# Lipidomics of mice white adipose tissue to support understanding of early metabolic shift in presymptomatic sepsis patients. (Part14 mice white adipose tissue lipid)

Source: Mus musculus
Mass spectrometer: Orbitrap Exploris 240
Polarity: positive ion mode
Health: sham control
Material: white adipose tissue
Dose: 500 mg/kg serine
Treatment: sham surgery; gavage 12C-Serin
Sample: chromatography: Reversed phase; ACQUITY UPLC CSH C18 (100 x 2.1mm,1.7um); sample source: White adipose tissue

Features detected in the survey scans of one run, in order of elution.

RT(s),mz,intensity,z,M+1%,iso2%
849,1263.357,5.0e5,1,108,76
849,1024.340,4.1e5,1,56,-
849,1262.355,3.9e5,-,-,-
849,1052.372,2.7e5,1,92,77
849,982.254,2.5e5,-,-,-
849,1141.213,2.4e5,-,-,-
849,1333.223,2.3e5,-,-,-
849,1038.346,2.2e5,-,-,-
849,1140.216,2.0e5,-,-,-
849,1419.276,1.6e5,-,-,-
849,1117.363,1.6e5,-,-,-
849,707.494,1.3e5,-,-,-
850,740.640,2.9e5,-,-,-
850,1370.267,2.8e5,1,72,-
850,1233.369,2.0e5,-,-,-
850,1195.313,2.0e5,-,-,-
850,809.627,1.8e5,-,-,-
850,922.770,1.5e5,-,-,-
850,748.545,1.5e5,-,-,-
850,1219.257,7.8e5,-,-,-
850,1309.296,2.8e5,-,-,-
850,830.686,2.5e5,-,-,-
850,804.671,2.4e5,-,-,-
850,760.463,2.2e5,-,-,-
850,600.468,1.9e5,-,-,-
850,1476.242,1.8e5,-,-,-
850,327.202,1.6e5,-,-,-
850,858.718,1.5e5,-,-,-
850,564.359,1.4e5,-,-,-
851,1225.302,1.2e6,1,94,68
851,1205.240,9.7e5,1,93,48
851,1322.321,6.2e5,1,121,-
851,1326.321,4.1e5,-,-,-
851,1478.244,2.6e5,-,-,-
851,1347.984,2.6e5,-,-,-
851,703.214,2.4e5,-,-,-
851,831.690,2.3e5,-,-,-
851,982.297,1.9e5,-,-,-
851,614.484,1.9e5,-,-,-
851,835.641,1.8e5,-,-,-
851,1328.310,1.4e5,-,-,-
851,354.285,1.3e5,-,-,-
852,1224.303,7.3e5,-,-,-
852,1349.087,5.9e5,-,-,-
852,889.304,5.6e5,-,-,-
852,890.302,5.5e5,1,63,-
852,1115.357,3.3e5,-,-,-
852,1356.254,2.6e5,1,80,-
852,694.596,2.4e5,-,-,-
852,771.611,3.4e5,-,-,-
852,724.534,3.3e5,-,-,-
853,1280.365,7.8e5,1,94,107
853,758.258,7.2e5,1,75,51
853,299.062,6.0e5,-,-,-
853,707.561,4.7e5,-,-,-
853,801.590,4.6e5,-,-,-
853,227.450,4.4e5,-,-,-
853,1268.346,3.8e5,-,-,-
853,240.096,3.6e5,-,-,-
853,699.255,2.8e5,-,-,-
853,476.306,2.5e5,-,-,-
854,1296.202,1.7e6,1,65,-
854,1296.566,1.7e6,1,71,-
854,1140.732,1.7e6,1,97,37
854,203.086,1.6e6,-,-,-
854,1294.164,1.5e6,1,109,-
854,1294.565,1.3e6,-,-,-
854,1335.391,1.1e6,-,-,-
854,1067.644,1.1e6,1,61,-
854,1315.294,1.0e6,-,-,-
854,1386.290,9.9e5,-,-,-
854,1296.526,8.7e5,-,-,-
854,1321.379,8.5e5,-,-,-
854,359.028,6.9e5,-,-,-
854,1259.329,6.1e5,-,-,-
854,355.070,5.1e5,-,-,-
854,707.642,4.6e5,-,-,-
854,324.096,4.6e5,-,-,-
854,685.205,4.4e5,-,-,-
854,639.659,4.3e5,-,-,-
854,323.846,3.7e5,-,-,-
854,268.978,3.3e5,-,-,-
854,776.234,3.2e5,-,-,-
854,670.241,2.8e5,-,-,-
854,323.596,2.8e5,-,-,-
854,804.489,2.6e5,-,-,-
854,1316.291,1.5e6,1,98,67
854,1261.332,1.0e6,1,56,-
854,766.655,6.0e5,-,-,-
854,792.671,5.1e5,-,-,-
854,777.234,3.5e5,-,-,-
854,1085.671,3.2e5,-,-,-
854,528.411,2.4e5,-,-,-
854,892.542,2.3e5,-,-,-
855,634.613,1.0e6,1,46,-
855,788.676,8.8e5,1,60,-
855,656.594,8.2e5,1,35,-
855,837.682,6.5e5,-,-,-
855,707.702,3.5e5,-,-,-
855,616.604,3.3e5,-,-,-
856,753.542,8.4e5,1,52,-
856,797.627,3.5e5,-,-,-
856,1356.322,2.4e5,-,-,-
856,774.661,5.1e5,1,75,-
856,1308.091,2.7e5,-,-,-
856,1390.192,2.3e5,-,-,-
856,834.717,2.2e5,-,-,-
857,884.734,3.4e5,-,-,-
858,642.603,1.4e6,1,44,-
858,341.305,1.2e6,-,-,-
858,597.545,1.2e6,1,32,-
858,313.274,9.8e5,-,-,-
858,681.499,6.9e5,1,55,-
858,1232.040,6.6e5,1,81,61
858,670.634,6.3e5,1,44,-
858,1212.111,5.5e5,-,-,-
858,1211.111,4.0e5,-,-,-
858,1272.258,3.7e5,-,-,-
858,750.408,3.5e5,-,-,-
858,889.689,3.0e5,-,-,-
858,755.501,2.8e5,-,-,-
858,817.472,2.6e5,-,-,-
858,1388.287,2.5e5,-,-,-
858,1308.299,2.4e5,1,84,106
858,672.411,2.3e5,-,-,-
858,1328.319,2.1e5,-,-,-
858,696.650,2.1e5,-,-,-
858,1413.378,1.8e5,1,109,-
858,630.193,1.5e5,-,-,-
858,835.238,1.4e5,-,-,-
858,1383.290,1.4e6,-,-,-
858,1323.319,1.4e6,1,114,-
858,1385.288,1.3e6,-,-,-
858,687.514,1.1e6,1,50,-
858,749.484,4.1e5,1,53,-
858,710.516,3.9e5,-,-,-
858,912.765,3.8e5,-,-,-
858,668.583,3.7e5,1,48,-
858,677.486,3.7e5,1,52,-
858,704.508,3.3e5,1,64,-
858,936.568,1.8e5,-,-,-
858,628.551,1.8e5,-,-,-
858,761.465,1.5e5,-,-,-
858,1287.274,1.5e5,-,-,-
858,992.738,1.4e5,-,-,-
858,626.236,1.4e5,-,-,-
859,1142.384,1.6e6,1,99,86
859,1155.382,1.1e6,-,-,-
859,1113.340,9.3e5,-,-,-
859,1112.339,7.0e5,-,-,-
859,778.589,5.3e5,1,59,-
859,1122.241,4.9e5,1,40,-
859,1148.323,4.2e5,-,-,-
859,1072.305,4.0e5,-,-,-
859,1442.257,3.8e5,-,-,-
859,1085.309,3.1e5,1,102,-
859,1100.324,2.9e5,1,106,-
859,297.082,2.7e5,-,-,-
859,1084.305,2.4e5,-,-,-
859,726.624,2.4e5,-,-,-
859,998.300,2.3e5,-,-,-
859,1158.291,2.1e5,1,105,92
859,739.549,2.1e5,-,-,-
859,344.228,2.0e5,-,-,-
859,910.750,2.0e5,-,-,-
859,922.772,1.7e5,-,-,-
859,720.874,1.7e5,-,-,-
859,875.985,1.7e5,-,-,-
859,751.560,1.7e5,-,-,-
859,426.342,1.6e5,-,-,-
859,788.479,1.5e5,-,-,-
859,1447.381,1.5e5,-,-,-
860,1156.386,1.5e6,1,104,96
860,1242.079,6.1e5,1,98,-
860,1115.515,4.0e5,-,-,-
860,1141.365,3.7e5,-,-,-
860,624.236,3.4e5,-,-,-
860,371.240,3.0e5,-,-,-
860,1099.322,2.3e5,-,-,-
860,682.635,2.0e5,-,-,-
860,1447.257,2.0e5,-,-,-
860,565.355,1.8e5,-,-,-
860,644.495,1.3e5,-,-,-
860,721.595,1.2e6,1,52,-
860,661.517,8.7e5,1,26,-
860,716.640,7.8e5,1,49,-
860,950.802,2.8e5,1,77,-
860,731.537,2.2e5,-,-,-
860,1341.333,1.7e5,1,88,-
860,758.687,1.6e5,-,-,-
860,952.577,1.4e5,-,-,-
861,666.604,1.5e6,1,39,19
861,1188.360,1.1e6,1,74,-
861,671.559,1.1e6,1,47,-
861,687.535,3.7e5,-,-,-
861,774.565,1.8e5,-,-,-
862,1186.358,8.3e5,1,105,-
862,1280.304,3.8e5,1,123,-
862,1011.325,3.6e5,1,98,-
862,1010.323,2.7e5,-,-,-
